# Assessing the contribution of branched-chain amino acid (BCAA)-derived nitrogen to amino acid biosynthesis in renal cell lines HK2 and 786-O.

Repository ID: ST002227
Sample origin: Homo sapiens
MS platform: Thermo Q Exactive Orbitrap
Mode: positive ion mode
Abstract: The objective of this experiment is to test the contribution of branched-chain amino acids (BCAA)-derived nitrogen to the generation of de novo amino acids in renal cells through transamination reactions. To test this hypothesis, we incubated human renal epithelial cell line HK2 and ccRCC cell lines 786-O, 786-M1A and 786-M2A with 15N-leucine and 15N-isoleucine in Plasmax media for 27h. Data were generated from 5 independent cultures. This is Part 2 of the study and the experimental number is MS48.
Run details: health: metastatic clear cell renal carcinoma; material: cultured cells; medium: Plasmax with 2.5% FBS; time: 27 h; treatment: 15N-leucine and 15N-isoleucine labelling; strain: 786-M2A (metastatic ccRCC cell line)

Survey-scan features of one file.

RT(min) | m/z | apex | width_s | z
1.43 | 554.174 | 1.1e6 | 9 | 1
1.43 | 81.392 | 1.1e6 | 5 | -
1.43 | 742.534 | 1.0e6 | 14 | 1
1.43 | 628.192 | 8.9e5 | 8 | 1
1.43 | 408.294 | 7.6e5 | 12 | -
1.43 | 445.119 | 5.1e5 | 9 | -
1.43 | 702.210 | 4.6e5 | 6 | 3
1.43 | 454.291 | 4.1e5 | 40 | -
1.43 | 740.519 | 4.0e5 | 13 | 1
1.43 | 733.482 | 3.5e5 | 10 | 2
1.43 | 703.211 | 3.3e5 | 5 | 3
1.43 | 706.451 | 3.2e5 | 9 | -
1.43 | 552.195 | 2.6e5 | 6 | -
1.43 | 667.943 | 2.5e5 | 6 | -
1.43 | 704.209 | 2.3e5 | 6 | -
1.43 | 537.534 | 2.2e5 | 6 | -
1.43 | 612.160 | 1.9e5 | 6 | -
1.43 | 501.342 | 1.8e5 | 6 | -
1.45 | 480.156 | 1.1e6 | 9 | 1
1.45 | 719.465 | 1.0e6 | 10 | 2
1.45 | 631.412 | 9.9e5 | 9 | 2
1.45 | 167.033 | 9.4e5 | 12 | -
1.45 | 742.571 | 8.7e5 | 13 | 1
1.45 | 371.100 | 8.6e5 | 9 | 1
1.45 | 223.063 | 8.5e5 | 10 | -
1.45 | 463.129 | 8.0e5 | 9 | 1
1.45 | 618.398 | 7.9e5 | 12 | 1
1.45 | 121.028 | 7.1e5 | 13 | -
1.45 | 449.336 | 5.6e5 | 14 | 1
1.45 | 261.148 | 5.3e5 | 15 | -
1.45 | 436.341 | 5.1e5 | 12 | -
1.45 | 654.440 | 5.0e5 | 6 | 1
1.45 | 690.456 | 4.9e5 | 9 | 1
1.45 | 689.454 | 4.4e5 | 9 | 2
1.45 | 543.359 | 4.1e5 | 5 | -
1.45 | 378.283 | 4.0e5 | 8 | -
1.45 | 738.539 | 4.0e5 | 10 | -
1.45 | 728.556 | 3.9e5 | 14 | 1
1.45 | 468.315 | 3.9e5 | 9 | -
1.45 | 436.325 | 3.8e5 | 9 | -
